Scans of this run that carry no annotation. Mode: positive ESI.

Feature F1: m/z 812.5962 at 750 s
> 20 %:
352.258, 465.343, 154.158, 353.265, 239.176, 578.427, 211.181, 579.430, 466.346
5–20 %:
196.133

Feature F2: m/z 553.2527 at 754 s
> 20 %:
553.259, 158.963, 226.952, 133.084, 270.281, 541.413, 406.945, 551.502, 146.055, 287.252

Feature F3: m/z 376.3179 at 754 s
> 20 %:
376.319
5–20 %:
241.020, 313.271, 162.990, 95.084, 181.048, 137.130, 97.098, 158.995, 166.986

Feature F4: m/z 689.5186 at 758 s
> 20 %:
354.269, 353.266, 355.271, 359.244, 226.951
5–20 %:
359.745, 360.242, 239.236, 313.274, 524.382

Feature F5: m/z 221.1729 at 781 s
> 20 %:
191.085, 141.934, 96.936, 155.975, 114.946, 137.962, 97.945, 115.053, 135.969, 98.942

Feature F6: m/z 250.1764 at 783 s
> 20 %:
95.057, 181.101, 250.176, 137.977, 110.058, 128.964, 192.090, 149.129, 199.038, 128.985

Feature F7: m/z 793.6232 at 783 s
> 20 %:
221.175, 250.177, 266.172
5–20 %:
222.179, 362.303, 251.181, 408.309, 220.167, 206.152, 164.104

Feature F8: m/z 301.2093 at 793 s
> 20 %:
220.089, 192.094, 184.889, 191.087
5–20 %:
298.346, 257.247, 103.073, 221.095, 95.083, 107.084

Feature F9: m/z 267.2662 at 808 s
> 20 %:
95.084, 158.981, 145.959, 126.966, 190.001, 176.981, 148.971, 157.972, 118.961, 109.100

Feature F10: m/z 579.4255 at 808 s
> 20 %:
133.085, 381.293, 439.368, 144.075, 265.162, 199.125, 95.084, 221.137, 134.087, 177.115

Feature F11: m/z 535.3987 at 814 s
> 20 %:
133.083, 107.967, 531.388, 177.112, 175.034, 199.128, 175.955, 147.097, 158.965, 179.089

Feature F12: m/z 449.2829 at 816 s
> 20 %:
381.297, 382.299
5–20 %:
383.303
≤ 5 %:
143.060, 239.143, 403.286, 129.068, 118.064, 331.251, 382.333

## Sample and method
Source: Xenorhabdus
Acquired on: impact
Study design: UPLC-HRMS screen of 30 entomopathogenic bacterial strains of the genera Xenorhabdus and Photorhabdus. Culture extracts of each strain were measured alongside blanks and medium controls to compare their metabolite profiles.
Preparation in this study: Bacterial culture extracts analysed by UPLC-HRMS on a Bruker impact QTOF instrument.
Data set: Xenorhabdus Photorhabdus GoetheUni
